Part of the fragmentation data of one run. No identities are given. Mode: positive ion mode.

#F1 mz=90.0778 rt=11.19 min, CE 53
54.966:7 70.065:12 72.081:100

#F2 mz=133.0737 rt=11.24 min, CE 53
61.011:1 86.097:1 87.027:1 87.055:2 87.100:5 88.052:1 88.059:5 88.082:1 90.055:55 91.058:100 92.059:2 115.070:4 116.054:2

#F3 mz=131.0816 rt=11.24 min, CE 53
90.055:100

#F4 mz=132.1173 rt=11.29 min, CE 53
86.097:2 87.055:5 87.079:1 90.055:100 114.066:3 115.050:2

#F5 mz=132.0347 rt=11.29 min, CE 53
86.096:2 87.055:5 87.079:1 90.055:100 114.066:3 115.050:2

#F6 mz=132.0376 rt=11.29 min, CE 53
86.096:2 87.055:5 87.079:1 90.055:100 114.066:3 115.050:2

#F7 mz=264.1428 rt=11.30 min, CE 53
87.055:2 90.055:44 91.058:20 98.984:3 132.077:100 133.081:71

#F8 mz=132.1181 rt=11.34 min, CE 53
86.097:3 87.055:4 90.055:100 114.066:3 115.051:1

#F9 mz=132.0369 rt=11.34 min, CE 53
86.096:3 87.055:5 87.079:1 90.055:100 114.066:3 115.050:2

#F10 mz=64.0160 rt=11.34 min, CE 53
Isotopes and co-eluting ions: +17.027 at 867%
52.002:39 56.350:50 59.579:42 64.018:100

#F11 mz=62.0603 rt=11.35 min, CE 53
50.223:3 51.593:3 54.358:3 62.060:100

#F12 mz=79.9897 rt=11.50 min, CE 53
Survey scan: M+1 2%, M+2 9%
50.861:88 51.189:95 68.382:96 76.170:100

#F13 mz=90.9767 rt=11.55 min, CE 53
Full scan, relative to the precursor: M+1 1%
50.100:11 59.796:14 62.982:14 73.084:100

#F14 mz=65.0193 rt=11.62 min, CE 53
55.891:100 62.158:98

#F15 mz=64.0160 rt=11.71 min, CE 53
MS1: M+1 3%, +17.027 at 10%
50.095:78 50.232:71 50.378:69 56.341:69 56.951:73 56.962:66 57.319:70 57.544:100 57.914:77 58.059:69 59.083:81 59.532:66 60.063:70 60.779:74 61.016:70 61.074:64 61.863:76 62.185:70

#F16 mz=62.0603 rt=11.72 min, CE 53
52.217:3 53.059:3 54.851:2 62.060:100

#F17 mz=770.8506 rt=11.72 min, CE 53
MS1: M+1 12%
90.977:100 92.005:2 158.964:31 226.952:7 362.927:7 430.914:11 486.430:2 498.902:19 566.890:18 634.875:15 702.860:5

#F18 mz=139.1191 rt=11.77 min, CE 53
74.087:7 81.034:7 92.110:100 122.068:8

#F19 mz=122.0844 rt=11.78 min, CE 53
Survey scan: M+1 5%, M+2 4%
52.032:2 58.995:3 60.052:2 75.076:100 79.054:4 84.914:2 95.049:3 103.055:4 105.070:28 122.084:17

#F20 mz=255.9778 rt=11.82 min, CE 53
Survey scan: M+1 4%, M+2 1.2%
92.000:1 92.005:2 120.003:100 157.138:1 187.991:2

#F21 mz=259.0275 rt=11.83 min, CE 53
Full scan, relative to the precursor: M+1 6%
62.982:2 92.004:1 123.007:2 173.030:7 191.041:100 232.069:1

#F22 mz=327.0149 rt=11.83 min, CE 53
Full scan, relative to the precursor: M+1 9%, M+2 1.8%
62.982:4 70.065:3 92.001:4 92.006:2 123.006:1 173.030:8 191.041:100 259.028:5 281.009:3 327.017:2

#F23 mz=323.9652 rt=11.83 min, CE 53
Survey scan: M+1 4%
92.003:3 120.003:100 255.978:22

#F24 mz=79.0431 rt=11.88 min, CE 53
52.019:100 53.003:5 66.338:6 79.042:14

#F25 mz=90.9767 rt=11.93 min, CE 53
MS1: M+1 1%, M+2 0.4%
50.016:7 54.946:5 63.006:6 71.069:10 73.084:100 80.029:6

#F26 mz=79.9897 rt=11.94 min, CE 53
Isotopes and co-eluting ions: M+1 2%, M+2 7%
68.648:83 68.884:100

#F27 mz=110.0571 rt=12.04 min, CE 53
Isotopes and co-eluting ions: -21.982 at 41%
63.048:100 64.997:2 69.045:5 86.968:2 92.017:6 92.046:16 110.054:5 110.060:8

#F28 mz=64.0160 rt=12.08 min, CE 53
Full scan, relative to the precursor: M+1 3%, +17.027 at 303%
50.805:42 64.018:100

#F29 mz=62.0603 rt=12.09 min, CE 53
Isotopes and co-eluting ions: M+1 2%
51.364:3 52.741:4 62.060:100

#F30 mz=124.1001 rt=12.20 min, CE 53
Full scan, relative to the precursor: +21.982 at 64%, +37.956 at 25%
59.068:32 73.042:6 77.091:100 83.061:6 92.002:8

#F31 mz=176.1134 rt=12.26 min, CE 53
85.074:4 88.039:3 92.004:4 98.078:9 101.069:6 111.081:37 129.105:100 140.080:4 158.955:3

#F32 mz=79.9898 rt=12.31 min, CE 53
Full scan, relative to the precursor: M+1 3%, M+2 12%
50.790:89 53.003:86 54.420:94 55.583:79 57.456:72 61.700:100

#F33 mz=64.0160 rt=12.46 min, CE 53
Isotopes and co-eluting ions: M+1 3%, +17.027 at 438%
64.018:100

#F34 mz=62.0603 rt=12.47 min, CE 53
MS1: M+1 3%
50.524:4 51.437:3 59.256:3 60.036:4 62.060:100

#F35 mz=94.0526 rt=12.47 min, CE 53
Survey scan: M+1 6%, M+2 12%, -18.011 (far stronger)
52.019:79 89.055:45 92.004:100 94.053:78

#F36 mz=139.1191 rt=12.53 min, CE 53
77.027:8 79.919:7 87.876:6 92.003:11 92.110:100 112.091:7 118.882:6 121.040:8

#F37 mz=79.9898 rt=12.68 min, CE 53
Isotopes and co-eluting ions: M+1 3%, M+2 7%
64.820:100 67.581:92

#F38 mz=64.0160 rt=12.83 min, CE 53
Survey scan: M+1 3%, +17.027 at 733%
50.406:56 53.128:51 64.018:100

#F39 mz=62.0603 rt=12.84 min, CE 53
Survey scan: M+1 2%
50.621:3 56.691:4 58.645:4 62.060:100

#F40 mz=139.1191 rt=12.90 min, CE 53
74.087:14 92.004:8 92.110:100 98.061:7 121.040:7 122.069:11

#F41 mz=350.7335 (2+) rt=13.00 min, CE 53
55.055:6 56.050:4 60.081:10 67.054:4 72.081:41 84.045:13 84.081:21 86.097:100 102.055:4 130.086:12 143.118:6 185.165:25 213.160:23 294.192:6 350.734:20 359.265:10 470.298:3 488.308:51

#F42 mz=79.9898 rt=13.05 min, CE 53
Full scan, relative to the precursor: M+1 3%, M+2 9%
52.019:100 55.293:95 57.192:93 60.984:87

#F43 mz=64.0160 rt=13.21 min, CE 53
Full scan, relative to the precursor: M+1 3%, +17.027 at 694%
61.357:45 64.018:100

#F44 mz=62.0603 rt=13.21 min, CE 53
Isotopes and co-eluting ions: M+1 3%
52.009:5 62.060:100

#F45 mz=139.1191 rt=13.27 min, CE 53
74.087:10 92.110:100 121.040:13 122.068:15

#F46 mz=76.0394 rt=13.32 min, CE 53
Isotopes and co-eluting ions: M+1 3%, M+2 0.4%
58.066:100 76.039:28

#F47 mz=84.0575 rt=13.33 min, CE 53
56.050:100 59.059:43 84.056:63

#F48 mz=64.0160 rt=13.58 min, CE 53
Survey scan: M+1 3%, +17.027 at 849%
55.346:82 64.018:100

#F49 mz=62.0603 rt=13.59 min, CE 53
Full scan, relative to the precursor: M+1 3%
57.787:6 62.060:100

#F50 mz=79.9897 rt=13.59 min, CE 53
69.474:99 76.059:100

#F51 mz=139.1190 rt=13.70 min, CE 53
74.087:8 92.001:9 92.110:100 93.045:8 122.069:7

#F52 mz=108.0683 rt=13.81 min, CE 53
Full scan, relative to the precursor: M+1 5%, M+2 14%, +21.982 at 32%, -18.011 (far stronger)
63.000:100 72.081:38

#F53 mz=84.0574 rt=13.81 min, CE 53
56.050:100 84.056:50

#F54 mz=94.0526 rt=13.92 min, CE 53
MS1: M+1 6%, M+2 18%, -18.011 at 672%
50.473:37 52.019:100 66.304:44

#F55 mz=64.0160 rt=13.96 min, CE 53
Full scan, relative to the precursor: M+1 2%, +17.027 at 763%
55.488:54 60.798:53 64.018:100

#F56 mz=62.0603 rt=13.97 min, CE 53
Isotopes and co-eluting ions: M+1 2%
62.060:100

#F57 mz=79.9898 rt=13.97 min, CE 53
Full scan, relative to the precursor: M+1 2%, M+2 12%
53.022:86 59.666:74 60.349:84 65.166:100

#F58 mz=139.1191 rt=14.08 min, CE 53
52.012:9 54.917:8 91.999:22 92.005:25 92.110:100 121.040:21 122.068:37

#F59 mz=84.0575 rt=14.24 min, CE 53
52.149:46 53.544:45 56.050:100

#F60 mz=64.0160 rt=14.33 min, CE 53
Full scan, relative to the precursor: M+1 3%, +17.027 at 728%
53.515:51 64.018:100

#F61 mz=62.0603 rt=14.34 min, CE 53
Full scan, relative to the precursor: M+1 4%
62.060:100

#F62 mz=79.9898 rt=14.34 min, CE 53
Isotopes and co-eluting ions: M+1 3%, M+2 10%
52.018:88 58.635:79 62.630:90 62.999:95 64.409:90 67.771:100 71.493:81 72.458:93 77.395:92

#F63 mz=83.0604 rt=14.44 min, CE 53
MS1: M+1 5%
83.061:100

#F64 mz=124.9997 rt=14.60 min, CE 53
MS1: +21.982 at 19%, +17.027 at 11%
60.057:92 78.067:100 84.044:52 91.999:88 92.005:84 96.068:89 97.076:55 121.075:44

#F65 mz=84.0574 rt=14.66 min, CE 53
56.050:100 84.056:98

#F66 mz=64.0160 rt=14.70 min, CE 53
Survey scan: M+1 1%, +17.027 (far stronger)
53.193:27 64.018:100

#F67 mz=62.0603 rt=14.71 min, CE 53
59.878:8 62.060:100

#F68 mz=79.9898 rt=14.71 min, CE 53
52.306:100 64.942:91 66.387:94

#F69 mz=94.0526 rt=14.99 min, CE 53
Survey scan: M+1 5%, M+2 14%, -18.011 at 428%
52.294:73 53.457:71 56.841:77 67.491:78 73.188:100 84.629:100

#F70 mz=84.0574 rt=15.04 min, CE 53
56.050:90 84.056:100

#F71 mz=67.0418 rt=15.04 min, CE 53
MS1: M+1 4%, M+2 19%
58.090:100

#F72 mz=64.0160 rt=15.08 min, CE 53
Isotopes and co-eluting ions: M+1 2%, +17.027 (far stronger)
64.018:100

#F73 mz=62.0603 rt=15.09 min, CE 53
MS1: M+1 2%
51.098:5 62.060:100

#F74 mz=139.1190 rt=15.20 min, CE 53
74.086:8 81.045:10 92.003:19 92.110:100 112.072:9 121.040:9 129.837:10

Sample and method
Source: Mus musculus
Mass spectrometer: Thermo Q Exactive Orbitrap
Material: duodenum intestinal content
Time: 4 h after injection
Treatment: intracerebroventricular leptin
Dose: 3 µg per mouse
Sample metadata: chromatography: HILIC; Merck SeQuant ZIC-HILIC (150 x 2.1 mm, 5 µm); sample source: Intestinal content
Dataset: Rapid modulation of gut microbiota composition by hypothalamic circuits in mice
